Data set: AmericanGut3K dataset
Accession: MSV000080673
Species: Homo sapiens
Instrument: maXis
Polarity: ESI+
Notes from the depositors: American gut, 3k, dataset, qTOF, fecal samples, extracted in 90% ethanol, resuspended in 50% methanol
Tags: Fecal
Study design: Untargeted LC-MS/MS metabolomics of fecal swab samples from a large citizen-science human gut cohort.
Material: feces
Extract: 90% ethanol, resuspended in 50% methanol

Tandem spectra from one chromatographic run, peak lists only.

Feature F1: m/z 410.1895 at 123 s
[102.0515, 21]
[120.0788, 24]
[124.0723, 12]
[165.0542, 19]
[166.0859, 20]
[170.0491, 14]
[182.0818, 20]
[201.1218, 41]
[213.1232, 23]
[219.1056, 14]
[229.1167, 100]
[230.1166, 15]
[247.1034, 19]
[270.1295, 13]
[272.1667, 13]
[293.1120, 47]
[305.0661, 17]
[311.1190, 23]
[392.1558, 13]
[392.1865, 16]
[396.1926, 13]
[407.1639, 13]

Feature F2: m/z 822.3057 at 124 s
[143.0725, 40]
[144.0781, 13]
[155.0717, 19]
[167.0476, 13]
[221.1061, 29]
[228.0679, 14]
[238.0762, 13]
[321.1021, 13]
[383.1489, 15]
[399.1884, 15]
[431.1491, 29]
[431.6526, 22]
[441.1971, 16]
[463.1089, 13]
[492.1642, 18]
[492.6764, 13]
[502.2401, 15]
[527.2675, 15]
[683.2739, 13]
[689.5298, 18]
[712.2343, 21]
[822.3063, 100]

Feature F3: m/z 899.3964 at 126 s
[85.0293, 11]
[97.0291, 9]
[101.0617, 8]
[113.0586, 15]
[127.0412, 9]
[143.0718, 100]
[144.0771, 9]
[167.0676, 10]
[185.0793, 18]
[203.0903, 35]
[204.0939, 25]
[221.0964, 13]
[222.1109, 13]
[279.1429, 39]
[325.1125, 8]
[330.1046, 10]
[383.1568, 23]
[441.1995, 28]
[442.1935, 8]
[683.2720, 10]
[693.1899, 9]
[818.3704, 8]

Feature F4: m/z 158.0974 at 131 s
[85.0461, 5]
[94.9403, 5]
[107.0495, 10]
[112.0766, 5]
[113.0596, 5]
[116.0489, 6]
[121.0317, 7]
[125.0058, 12]
[131.0728, 4]
[140.1056, 7]
[142.0780, 12]
[143.0730, 13]
[144.0576, 6]
[147.0097, 7]
[156.0788, 7]
[158.0969, 100]

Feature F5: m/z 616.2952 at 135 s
[147.1147, 34]
[172.0714, 30]
[204.9725, 32]
[217.1171, 93]
[244.9252, 24]
[245.9352, 39]
[246.9232, 66]
[278.1525, 26]
[285.9512, 30]
[287.0970, 78]
[287.9454, 74]
[308.1623, 24]
[309.9509, 24]
[331.9584, 39]
[351.9590, 31]
[393.9666, 46]
[400.1809, 88]
[413.9730, 34]
[539.9958, 40]
[558.0192, 48]
[613.2657, 33]
[616.2933, 100]

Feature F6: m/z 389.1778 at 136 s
[88.0628, 10]
[116.0714, 23]
[120.0815, 17]
[129.0678, 17]
[133.0902, 10]
[147.1167, 13]
[162.0237, 12]
[175.1211, 10]
[185.1300, 12]
[188.0744, 11]
[201.1192, 16]
[203.1390, 12]
[204.0841, 11]
[215.1374, 15]
[221.1185, 10]
[245.1209, 13]
[247.1118, 18]
[275.1049, 27]
[308.0722, 14]
[371.1872, 12]
[373.1725, 21]
[389.1822, 100]

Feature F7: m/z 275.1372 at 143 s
[84.0818, 18]
[88.0371, 20]
[114.0585, 12]
[116.0687, 24]
[118.0678, 39]
[128.0523, 12]
[132.0801, 14]
[136.0763, 31]
[144.0635, 16]
[166.0930, 12]
[175.1174, 17]
[181.1007, 12]
[187.1068, 11]
[193.1414, 12]
[202.0847, 14]
[205.0878, 16]
[216.1111, 12]
[232.1385, 11]
[252.1247, 18]
[256.1553, 14]
[268.1742, 17]
[275.1383, 100]

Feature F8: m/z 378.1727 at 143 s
[84.0403, 61]
[86.0962, 49]
[116.0714, 74]
[120.0807, 100]
[129.1046, 53]
[136.0765, 88]
[184.1152, 43]
[185.0978, 45]
[200.1471, 70]
[205.0972, 42]
[206.0903, 49]
[215.1442, 52]
[228.1364, 59]
[229.1059, 59]
[233.1650, 48]
[244.1952, 38]
[263.1481, 39]
[268.1487, 37]
[274.1263, 38]
[341.2165, 41]
[353.6691, 36]
[362.2097, 45]

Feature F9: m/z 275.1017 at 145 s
[86.0953, 13]
[128.0607, 15]
[129.0674, 9]
[129.1039, 13]
[132.0809, 11]
[137.0591, 9]
[156.0799, 14]
[157.0840, 8]
[159.0898, 45]
[167.0743, 12]
[168.0796, 11]
[171.0636, 10]
[184.0764, 46]
[188.0701, 13]
[194.0627, 9]
[202.0869, 100]
[204.1438, 8]
[219.0755, 8]
[229.0963, 9]
[231.1134, 10]
[258.0765, 15]
[275.1006, 43]

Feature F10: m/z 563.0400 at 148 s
[86.0945, 11]
[181.0587, 11]
[183.0715, 9]
[189.0927, 11]
[222.9748, 9]
[229.1169, 9]
[244.0927, 19]
[271.0372, 10]
[281.1158, 10]
[293.0158, 100]
[293.0985, 26]
[294.0168, 14]
[295.0104, 10]
[305.0817, 9]
[309.1306, 10]
[312.1308, 10]
[430.2060, 11]
[431.1887, 10]
[560.1957, 9]
[560.2488, 14]
[560.2938, 15]
[561.2361, 16]

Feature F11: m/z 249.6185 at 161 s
[86.0940, 16]
[126.0465, 10]
[126.0935, 10]
[139.0524, 37]
[155.0754, 13]
[156.0806, 12]
[161.0639, 37]
[162.9733, 11]
[163.0269, 33]
[166.0597, 10]
[183.0788, 19]
[189.0444, 44]
[196.0792, 16]
[202.0857, 12]
[205.0375, 11]
[205.0909, 21]
[207.0578, 40]
[210.1389, 10]
[213.1495, 24]
[225.0636, 14]
[227.1069, 100]
[233.0692, 48]

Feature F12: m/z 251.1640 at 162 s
[84.0834, 19]
[104.9846, 15]
[105.0717, 17]
[121.0773, 15]
[127.0094, 15]
[129.0970, 17]
[143.1210, 23]
[145.0183, 15]
[158.1108, 25]
[161.1335, 18]
[174.0996, 15]
[174.1278, 17]
[179.0356, 20]
[206.0935, 18]
[214.1505, 16]
[216.1127, 20]
[223.1544, 25]
[227.0821, 17]
[227.1518, 15]
[239.1186, 16]
[249.1076, 22]
[251.1608, 100]

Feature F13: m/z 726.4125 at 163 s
[89.0608, 21]
[107.0196, 11]
[119.0831, 10]
[133.0848, 41]
[201.0853, 14]
[221.1335, 10]
[283.1081, 10]
[344.1377, 12]
[547.2776, 11]
[547.3295, 50]
[548.3202, 18]
[569.3171, 16]
[574.1074, 11]
[577.2740, 11]
[613.3309, 15]
[614.3403, 16]
[636.2863, 11]
[707.3112, 15]
[708.3122, 12]
[723.2805, 19]
[723.3506, 18]
[726.4061, 100]

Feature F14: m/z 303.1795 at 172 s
[95.0845, 7]
[97.0644, 14]
[115.0741, 41]
[119.0867, 60]
[120.0796, 14]
[143.1210, 10]
[146.1187, 9]
[154.8705, 9]
[159.1164, 81]
[161.1308, 7]
[163.1044, 17]
[173.0950, 7]
[180.1023, 18]
[185.1302, 9]
[203.1419, 100]
[204.1467, 36]
[205.0953, 10]
[221.1531, 56]
[249.1509, 26]
[267.1653, 7]
[283.1320, 7]
[303.1754, 9]

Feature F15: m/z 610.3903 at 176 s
[89.0594, 24]
[133.0855, 23]
[177.1119, 10]
[591.3594, 47]
[592.3638, 12]
[608.3850, 100]
[610.3907, 7]

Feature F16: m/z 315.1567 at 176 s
[88.0404, 2]
[89.0632, 2]
[120.0765, 2]
[132.0841, 2]
[133.0797, 4]
[144.0775, 4]
[161.0624, 4]
[163.0273, 3]
[166.0908, 3]
[174.0730, 3]
[177.1081, 3]
[189.8894, 2]
[207.0541, 7]
[221.1341, 2]
[233.0682, 3]
[249.1193, 3]
[251.0784, 4]
[262.1221, 2]
[277.0936, 6]
[293.1443, 14]
[296.1809, 4]
[315.1575, 100]

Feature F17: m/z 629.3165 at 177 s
[569.3156, 19]
[627.3203, 100]
[629.3181, 52]

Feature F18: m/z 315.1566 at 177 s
[84.0440, 4]
[86.0973, 4]
[89.0584, 12]
[109.0539, 4]
[150.0952, 6]
[163.0226, 3]
[166.0582, 5]
[166.0899, 4]
[178.1687, 4]
[200.0758, 4]
[207.0561, 7]
[221.1100, 4]
[227.1012, 3]
[232.0945, 4]
[251.0766, 5]
[252.3177, 4]
[283.1270, 4]
[293.1444, 16]
[297.1241, 6]
[297.1909, 5]
[313.1442, 4]
[315.1578, 100]

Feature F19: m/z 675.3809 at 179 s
[86.0955, 10]
[89.0657, 9]
[121.1022, 8]
[133.0870, 20]
[155.0719, 17]
[173.1292, 10]
[177.0912, 8]
[188.0677, 12]
[201.1237, 10]
[347.1616, 29]
[348.1529, 13]
[349.1652, 9]
[367.2305, 11]
[380.1941, 7]
[393.2078, 10]
[524.7222, 8]
[622.2841, 8]
[672.3546, 19]
[672.9550, 8]
[673.2576, 12]
[673.3364, 82]
[675.3787, 100]

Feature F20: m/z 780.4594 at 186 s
[89.0595, 11]
[131.0821, 5]
[133.0851, 26]
[134.0889, 4]
[137.0578, 3]
[155.0682, 7]
[177.1160, 5]
[183.1523, 5]
[215.1406, 4]
[217.1177, 5]
[242.1208, 4]
[284.1382, 4]
[393.1958, 5]
[502.2699, 4]
[547.2418, 3]
[763.4286, 17]
[764.4326, 6]
[777.3118, 4]
[777.4220, 8]
[778.3544, 4]
[778.4130, 4]
[780.4598, 100]

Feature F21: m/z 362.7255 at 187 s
[80.0539, 16]
[87.0440, 5]
[89.0600, 100]
[90.0633, 4]
[102.0669, 12]
[111.0748, 6]
[124.0812, 24]
[133.0865, 82]
[134.0913, 8]
[146.0944, 10]
[155.0982, 31]
[168.1065, 4]
[177.1114, 55]
[199.1249, 9]
[221.1367, 8]

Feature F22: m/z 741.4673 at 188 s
[87.0432, 8]
[89.0597, 57]
[133.0868, 78]
[134.0874, 4]
[175.0942, 4]
[177.1116, 22]
[221.1398, 6]
[309.1883, 4]
[635.3829, 3]
[723.4370, 63]
[724.4401, 18]
[741.4679, 100]

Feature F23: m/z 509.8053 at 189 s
[86.0949, 13]
[87.0432, 12]
[89.0604, 100]
[133.0869, 67]
[134.0879, 17]
[137.0574, 10]
[155.0720, 9]
[156.0742, 9]
[177.1109, 18]
[195.1229, 21]
[221.1384, 12]
[239.1504, 10]
[243.1194, 17]
[287.1492, 9]
[316.1800, 11]
[331.1720, 8]
[371.2213, 15]
[412.3266, 12]
[437.2383, 12]
[501.2904, 57]
[501.7919, 25]
[502.2922, 10]

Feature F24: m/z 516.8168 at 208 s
[80.0551, 11]
[87.0430, 11]
[89.0595, 65]
[102.0669, 10]
[103.0367, 4]
[120.0788, 5]
[124.0811, 23]
[133.0851, 100]
[134.0915, 6]
[145.1007, 5]
[146.0947, 10]
[155.0990, 25]
[168.1077, 4]
[175.0964, 6]
[177.1114, 34]
[199.1246, 26]
[221.1360, 15]
[243.1512, 16]
[265.1676, 7]
[353.2132, 5]
[437.2414, 7]
[516.8174, 6]

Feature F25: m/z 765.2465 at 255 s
[80.0577, 10]
[87.0471, 20]
[89.0631, 74]
[102.0715, 17]
[117.0954, 13]
[124.0857, 24]
[131.0751, 8]
[133.0912, 100]
[146.1001, 17]
[155.1056, 21]
[168.1138, 15]
[175.1035, 9]
[177.1193, 74]
[190.1274, 11]
[199.1338, 30]
[212.1423, 8]
[221.1474, 46]
[243.1617, 24]
[265.1753, 26]
[287.1889, 6]
[309.2032, 11]
[353.2313, 6]

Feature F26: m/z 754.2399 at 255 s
[80.0576, 11]
[87.0474, 22]
[89.0630, 78]
[102.0718, 19]
[117.0953, 12]
[124.0855, 25]
[131.0753, 8]
[133.0910, 100]
[134.0942, 6]
[146.0995, 22]
[155.1054, 21]
[168.1139, 13]
[175.1029, 7]
[177.1192, 69]
[190.1276, 10]
[199.1333, 24]
[212.1421, 6]
[221.1470, 36]
[243.1612, 20]
[265.1750, 18]
[309.2028, 7]
[353.2306, 6]

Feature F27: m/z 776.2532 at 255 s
[80.0577, 11]
[87.0474, 20]
[89.0631, 80]
[102.0718, 18]
[113.0639, 5]
[117.0957, 13]
[124.0857, 25]
[131.0751, 8]
[133.0911, 100]
[134.0946, 6]
[146.1000, 15]
[155.1050, 16]
[168.1138, 10]
[175.1031, 8]
[177.1191, 63]
[190.1277, 8]
[199.1336, 22]
[221.1473, 36]
[243.1615, 19]
[265.1754, 20]
[287.1900, 5]
[309.2030, 10]

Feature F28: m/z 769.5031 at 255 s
[80.0576, 11]
[87.0475, 20]
[89.0631, 79]
[102.0717, 16]
[117.0958, 13]
[124.0857, 23]
[131.0743, 8]
[133.0912, 100]
[134.0946, 8]
[146.0996, 18]
[155.1052, 18]
[161.1237, 5]
[168.1131, 11]
[175.1032, 7]
[177.1193, 63]
[178.1229, 6]
[190.1283, 8]
[199.1339, 21]
[221.1474, 32]
[243.1617, 17]
[265.1751, 15]
[309.2043, 7]

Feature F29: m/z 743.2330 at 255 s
[80.0579, 11]
[87.0472, 22]
[89.0630, 84]
[102.0716, 23]
[117.0959, 10]
[124.0858, 28]
[131.0753, 8]
[133.0911, 100]
[134.0939, 6]
[146.0998, 21]
[155.1058, 18]
[168.1145, 13]
[175.1033, 7]
[177.1192, 64]
[190.1279, 8]
[199.1337, 25]
[212.1423, 5]
[221.1470, 38]
[243.1618, 19]
[265.1762, 24]
[309.2042, 8]
[353.2303, 6]

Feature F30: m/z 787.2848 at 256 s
[80.0599, 9]
[87.0501, 21]
[89.0658, 77]
[102.0746, 17]
[117.0993, 14]
[124.0896, 23]
[131.0796, 9]
[133.0952, 100]
[146.1043, 20]
[155.1105, 18]
[168.1191, 14]
[175.1088, 9]
[177.1247, 73]
[190.1338, 11]
[199.1395, 26]
[212.1484, 7]
[221.1542, 46]
[243.1691, 25]
[265.1837, 25]
[287.1976, 6]
[309.2125, 11]
[353.2418, 7]

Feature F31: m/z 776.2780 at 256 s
[80.0601, 13]
[87.0500, 22]
[89.0657, 77]
[102.0746, 19]
[117.0992, 12]
[124.0897, 26]
[131.0785, 8]
[133.0951, 100]
[134.0986, 7]
[146.1039, 21]
[155.1102, 19]
[168.1187, 13]
[175.1081, 9]
[177.1249, 69]
[190.1337, 9]
[199.1400, 23]
[212.1486, 6]
[221.1542, 37]
[243.1691, 20]
[265.1839, 21]
[309.2127, 10]
[353.2428, 6]

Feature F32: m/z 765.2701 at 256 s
[80.0602, 14]
[87.0497, 20]
[89.0658, 79]
[102.0746, 20]
[117.0988, 12]
[124.0897, 27]
[131.0793, 10]
[133.0952, 100]
[134.0978, 7]
[146.1042, 17]
[155.1101, 19]
[168.1191, 13]
[175.1091, 8]
[177.1246, 62]
[190.1350, 8]
[199.1393, 20]
[212.1478, 8]
[221.1549, 34]
[243.1691, 18]
[265.1830, 22]
[309.2138, 8]
[353.2433, 5]

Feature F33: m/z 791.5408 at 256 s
[80.0603, 11]
[87.0499, 21]
[89.0657, 79]
[102.0751, 16]
[117.0993, 12]
[124.0894, 22]
[131.0793, 9]
[133.0952, 100]
[134.0983, 7]
[146.1042, 17]
[155.1099, 15]
[168.1188, 11]
[175.1078, 8]
[177.1245, 64]
[178.1282, 6]
[190.1344, 7]
[199.1395, 19]
[212.1486, 6]
[221.1540, 31]
[243.1687, 17]
[265.1837, 18]
[309.2130, 8]

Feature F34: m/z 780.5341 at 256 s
[80.0602, 11]
[87.0499, 20]
[89.0658, 80]
[102.0748, 17]
[117.0993, 14]
[124.0895, 23]
[131.0797, 8]
[133.0953, 100]
[134.0989, 7]
[146.1046, 17]
[155.1099, 20]
[168.1190, 15]
[175.1085, 8]
[177.1248, 67]
[178.1282, 7]
[190.1337, 8]
[199.1396, 23]
[212.1483, 7]
[221.1543, 39]
[243.1694, 19]
[265.1838, 18]
[309.2129, 8]

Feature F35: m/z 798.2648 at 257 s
[80.0573, 9]
[87.0468, 18]
[89.0627, 71]
[102.0713, 15]
[117.0950, 12]
[124.0853, 25]
[131.0749, 9]
[133.0906, 100]
[146.0992, 18]
[155.1047, 21]
[168.1131, 15]
[175.1024, 8]
[177.1185, 78]
[190.1265, 13]
[199.1326, 27]
[212.1411, 9]
[221.1464, 47]
[243.1604, 24]
[265.1746, 25]
[287.1878, 7]
[309.2019, 12]
[353.2295, 6]

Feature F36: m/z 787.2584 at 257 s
[80.0571, 13]
[87.0469, 22]
[89.0628, 78]
[102.0716, 18]
[117.0949, 13]
[124.0855, 25]
[131.0744, 9]
[133.0905, 100]
[134.0938, 6]
[146.0993, 16]
[155.1052, 17]
[168.1133, 11]
[175.1024, 8]
[177.1186, 62]
[190.1274, 8]
[199.1326, 20]
[212.1415, 7]
[221.1463, 39]
[243.1606, 18]
[265.1747, 21]
[309.2017, 9]
[353.2294, 6]

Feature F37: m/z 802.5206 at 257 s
[80.0573, 9]
[87.0468, 20]
[89.0626, 77]
[90.0662, 5]
[102.0711, 17]
[113.0635, 5]
[117.0952, 12]
[124.0854, 22]
[131.0750, 9]
[133.0906, 100]
[134.0941, 7]
[146.0991, 18]
[155.1047, 16]
[168.1128, 12]
[175.1025, 7]
[177.1187, 59]
[190.1272, 7]
[199.1327, 17]
[221.1463, 32]
[243.1599, 16]
[265.1743, 14]
[309.2013, 8]

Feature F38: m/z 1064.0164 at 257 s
[87.0468, 23]
[89.0628, 65]
[102.0714, 6]
[117.0955, 9]
[124.0856, 16]
[131.0745, 13]
[133.0908, 100]
[134.0933, 7]
[146.0993, 9]
[155.1043, 6]
[159.1068, 6]
[168.1130, 6]
[175.1010, 10]
[177.1186, 50]
[221.1459, 17]
[265.1737, 10]
[353.2286, 5]
[441.2876, 6]
[1060.6969, 8]
[1061.0343, 6]
[1062.3438, 6]
[1064.0178, 18]

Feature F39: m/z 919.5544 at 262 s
[80.0542, 8]
[87.0432, 22]
[89.0590, 77]
[102.0674, 13]
[113.0588, 7]
[117.0900, 14]
[124.0803, 22]
[131.0692, 10]
[133.0850, 100]
[134.0887, 8]
[146.0939, 14]
[155.0988, 10]
[168.1060, 8]
[175.0952, 9]
[177.1113, 51]
[190.1191, 7]
[199.1249, 12]
[221.1374, 31]
[243.1505, 16]
[265.1631, 18]
[309.1889, 9]
[353.2162, 8]

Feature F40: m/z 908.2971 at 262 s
[80.0542, 6]
[87.0429, 24]
[89.0590, 79]
[102.0672, 13]
[117.0906, 14]
[124.0797, 20]
[131.0694, 9]
[133.0850, 100]
[134.0886, 7]
[146.0935, 13]
[155.0983, 9]
[168.1063, 11]
[175.0960, 8]
[177.1114, 59]
[190.1203, 7]
[199.1243, 15]
[221.1373, 33]
[243.1510, 21]
[265.1632, 23]
[287.1786, 8]
[309.1889, 10]
[353.2171, 7]

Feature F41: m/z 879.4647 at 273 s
[80.0550, 15]
[89.0599, 40]
[102.0672, 17]
[124.0813, 22]
[133.0844, 41]
[146.0936, 10]
[177.1124, 29]
[265.1614, 15]
[437.2339, 11]
[497.2606, 22]
[498.2677, 27]
[513.2783, 17]
[557.2755, 25]
[585.3200, 11]
[629.3063, 57]
[630.2943, 14]
[631.3138, 20]
[638.3637, 11]
[756.3972, 32]
[758.3984, 11]
[877.4477, 49]
[879.4649, 100]

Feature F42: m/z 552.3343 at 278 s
[80.0556, 19]
[87.0431, 15]
[89.0594, 85]
[102.0685, 23]
[124.0816, 33]
[131.0696, 20]
[133.0868, 100]
[134.0918, 16]
[146.0939, 21]
[155.0978, 18]
[168.1040, 15]
[177.1128, 38]
[190.1207, 18]
[221.1422, 28]
[232.1293, 13]
[357.2756, 22]
[395.2943, 18]
[516.3148, 32]
[534.3207, 43]
[535.3204, 14]
[550.3151, 14]
[552.3343, 94]

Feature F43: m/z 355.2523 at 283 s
[81.0682, 5]
[83.0865, 5]
[95.0804, 9]
[106.0811, 7]
[125.0971, 8]
[127.1151, 7]
[135.1160, 10]
[143.0830, 8]
[159.1175, 7]
[175.1525, 8]
[185.0959, 6]
[215.0519, 6]
[216.1906, 7]
[259.2026, 6]
[261.0645, 6]
[303.1982, 6]
[308.1410, 7]
[321.2098, 7]
[334.6792, 6]
[349.1131, 7]
[353.1768, 12]
[355.2493, 100]

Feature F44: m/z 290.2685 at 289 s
[85.0600, 4]
[96.0886, 4]
[117.9942, 5]
[118.0855, 4]
[121.1013, 6]
[127.9687, 5]
[135.1183, 4]
[153.0980, 3]
[215.1797, 4]
[219.1386, 5]
[228.2353, 5]
[233.1918, 9]
[242.2458, 42]
[246.1615, 5]
[254.2278, 4]
[255.0658, 4]
[256.1586, 3]
[262.8984, 5]
[270.2703, 4]
[279.1314, 5]
[288.2823, 5]
[290.2715, 100]

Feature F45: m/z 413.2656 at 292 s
[120.0890, 5]
[126.0939, 6]
[151.0481, 5]
[166.0848, 5]
[173.0631, 5]
[192.1800, 5]
[199.1509, 4]
[217.2022, 5]
[229.1877, 5]
[231.2056, 4]
[241.1987, 12]
[242.0985, 5]
[255.2162, 7]
[271.2227, 8]
[319.2188, 5]
[330.2723, 5]
[338.1003, 5]
[381.1657, 5]
[394.3254, 5]
[411.2513, 9]
[411.2850, 6]
[413.2690, 100]

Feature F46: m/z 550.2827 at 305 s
[87.0439, 18]
[89.0618, 17]
[117.0669, 16]
[119.0871, 24]
[131.0869, 15]
[133.0847, 21]
[145.0992, 14]
[146.1118, 21]
[173.1311, 100]
[175.1432, 38]
[215.1799, 18]
[227.1446, 20]
[231.1752, 28]
[233.1579, 49]
[291.1947, 20]
[313.1769, 17]
[411.2491, 19]
[471.2640, 33]
[473.2391, 90]
[493.2382, 21]
[532.3510, 15]
[547.3558, 39]

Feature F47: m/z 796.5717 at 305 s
[199.1434, 10]
[309.2575, 48]
[310.2629, 12]
[325.2523, 32]
[326.2561, 11]
[337.2542, 14]
[353.2434, 13]
[354.2445, 9]
[355.2629, 60]
[371.2590, 88]
[372.2621, 24]
[373.2739, 95]
[374.2821, 18]
[389.2674, 68]
[391.2848, 84]
[392.2891, 20]
[406.2940, 100]
[407.2935, 23]
[408.3134, 62]
[411.2489, 96]
[412.2588, 23]
[413.2657, 38]

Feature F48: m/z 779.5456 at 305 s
[145.1003, 8]
[199.1458, 5]
[227.1781, 4]
[229.1630, 6]
[245.1556, 8]
[256.1705, 6]
[309.2602, 40]
[310.2561, 12]
[325.2545, 13]
[327.2768, 6]
[337.2514, 18]
[355.2256, 5]
[355.2648, 49]
[356.2629, 9]
[371.2576, 37]
[372.2575, 10]
[373.2734, 37]
[374.2812, 15]
[389.2675, 25]
[391.2835, 100]
[392.2892, 13]
[445.2271, 5]

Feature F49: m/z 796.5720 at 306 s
[123.0821, 8]
[133.0866, 12]
[301.1583, 8]
[309.2584, 19]
[325.2540, 29]
[337.2522, 7]
[355.2617, 20]
[371.2561, 50]
[372.2574, 10]
[373.2722, 34]
[389.2697, 34]
[390.2794, 14]
[391.2864, 54]
[392.2913, 15]
[406.2958, 49]
[407.2907, 15]
[408.3085, 12]
[409.3131, 9]
[411.2520, 100]
[412.2513, 12]
[413.2665, 20]
[414.2730, 8]

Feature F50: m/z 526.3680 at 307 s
[80.0554, 13]
[93.0715, 7]
[109.1002, 8]
[133.0805, 5]
[133.1003, 9]
[135.1145, 9]
[137.0525, 6]
[142.0267, 100]
[147.1149, 7]
[161.0689, 5]
[161.1291, 11]
[173.1442, 6]
[185.1232, 6]
[203.0690, 5]
[229.1975, 8]
[245.0495, 11]
[277.2134, 7]
[317.2878, 6]
[385.3466, 22]
[464.7095, 6]
[523.6506, 6]
[524.2797, 6]

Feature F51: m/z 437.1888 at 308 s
[75.0275, 5]
[98.9877, 5]
[117.0587, 5]
[136.0829, 5]
[159.1129, 6]
[165.1252, 5]
[189.1574, 7]
[191.1765, 6]
[243.1228, 6]
[258.9994, 5]
[272.1201, 5]
[283.2095, 5]
[373.1320, 5]
[391.1512, 12]
[409.1592, 7]
[410.1577, 6]
[412.1400, 6]
[414.1534, 6]
[420.3306, 5]
[432.1362, 5]
[432.1604, 7]
[437.1928, 100]

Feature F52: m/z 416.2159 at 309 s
[119.0853, 100]
[120.0883, 11]
[135.0799, 14]
[416.2118, 5]

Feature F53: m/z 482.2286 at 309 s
[80.0534, 8]
[109.0985, 8]
[119.0871, 9]
[149.0948, 9]
[161.1309, 12]
[162.1102, 15]
[299.2614, 39]
[348.1686, 16]
[350.1890, 9]
[379.1544, 9]
[391.1556, 16]
[405.1718, 13]
[406.1697, 13]
[407.1841, 12]
[408.1919, 16]
[423.1995, 10]
[427.3532, 14]
[453.2887, 8]
[467.2020, 31]
[468.2125, 15]
[479.2294, 15]
[482.2267, 100]

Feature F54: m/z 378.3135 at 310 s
[141.0682, 3]
[148.1256, 3]
[161.1007, 4]
[165.1399, 3]
[203.1141, 3]
[263.9957, 3]
[304.2693, 4]
[305.2939, 27]
[306.2997, 4]
[328.1150, 3]
[332.3083, 14]
[333.2653, 3]
[333.3126, 4]
[334.3188, 5]
[339.6814, 4]
[355.1683, 3]
[356.9881, 3]
[358.2814, 5]
[361.2820, 3]
[373.1300, 3]
[376.1922, 3]
[378.3115, 100]

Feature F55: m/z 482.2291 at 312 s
[88.0388, 11]
[211.0849, 7]
[289.1459, 5]
[299.0810, 5]
[299.1400, 19]
[299.2570, 35]
[300.2679, 7]
[313.2501, 6]
[335.1577, 7]
[348.1645, 12]
[362.1824, 7]
[405.1609, 7]
[406.1756, 10]
[407.1844, 7]
[408.1904, 14]
[409.1907, 8]
[422.2679, 5]
[423.2211, 8]
[467.2066, 39]
[467.3078, 6]
[468.1938, 7]
[482.2294, 100]

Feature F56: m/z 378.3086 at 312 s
[83.0841, 3]
[125.0935, 4]
[151.0520, 5]
[197.1911, 3]
[206.1169, 4]
[231.2125, 3]
[245.1490, 4]
[249.0779, 3]
[256.2139, 9]
[291.2738, 4]
[296.0265, 4]
[301.2191, 4]
[303.9525, 3]
[305.2924, 43]
[306.3068, 8]
[332.3057, 11]
[333.3070, 8]
[334.3306, 6]
[335.3183, 4]
[359.2137, 4]
[359.2666, 5]
[378.3098, 100]

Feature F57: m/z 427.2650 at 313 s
[80.0010, 5]
[124.0844, 5]
[143.1092, 4]
[165.0950, 6]
[198.0572, 6]
[211.2056, 7]
[229.2193, 4]
[254.2474, 13]
[285.2430, 100]
[286.2476, 22]
[287.2493, 9]
[365.2088, 10]
[408.2469, 19]
[409.2606, 6]
[423.1686, 4]
[427.2685, 9]

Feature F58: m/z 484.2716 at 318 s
[83.0866, 6]
[88.0371, 22]
[98.9845, 7]
[106.0505, 7]
[155.0093, 6]
[156.0135, 4]
[173.0211, 9]
[207.2167, 4]
[211.1389, 4]
[223.1665, 4]
[260.0579, 8]
[299.2577, 100]
[300.2605, 14]
[303.1895, 4]
[312.2573, 11]
[379.2256, 31]
[427.1533, 4]
[427.1908, 4]
[466.2560, 7]
[482.2271, 7]
[484.2651, 14]

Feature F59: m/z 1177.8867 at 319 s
[339.2696, 5]
[357.2794, 100]
[358.2826, 25]
[375.2900, 15]
[785.5931, 47]
[786.5949, 23]
[787.6000, 7]

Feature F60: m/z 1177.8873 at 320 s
[339.2693, 6]
[357.2795, 100]
[358.2831, 25]
[375.2897, 14]
[785.5936, 35]
[786.5977, 18]
[787.5999, 5]

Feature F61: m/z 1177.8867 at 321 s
[339.2682, 6]
[357.2792, 100]
[358.2821, 25]
[375.2898, 14]
[785.5930, 38]
[786.5965, 19]
[787.6006, 6]

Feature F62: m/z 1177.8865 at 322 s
[339.2684, 6]
[357.2793, 100]
[358.2825, 25]
[375.2896, 15]
[785.5931, 38]
[786.5964, 18]
[787.6004, 5]

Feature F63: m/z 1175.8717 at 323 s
[339.2682, 6]
[357.2791, 100]
[358.2827, 24]
[375.2899, 14]
[785.5928, 37]
[786.5975, 18]
[787.5988, 4]
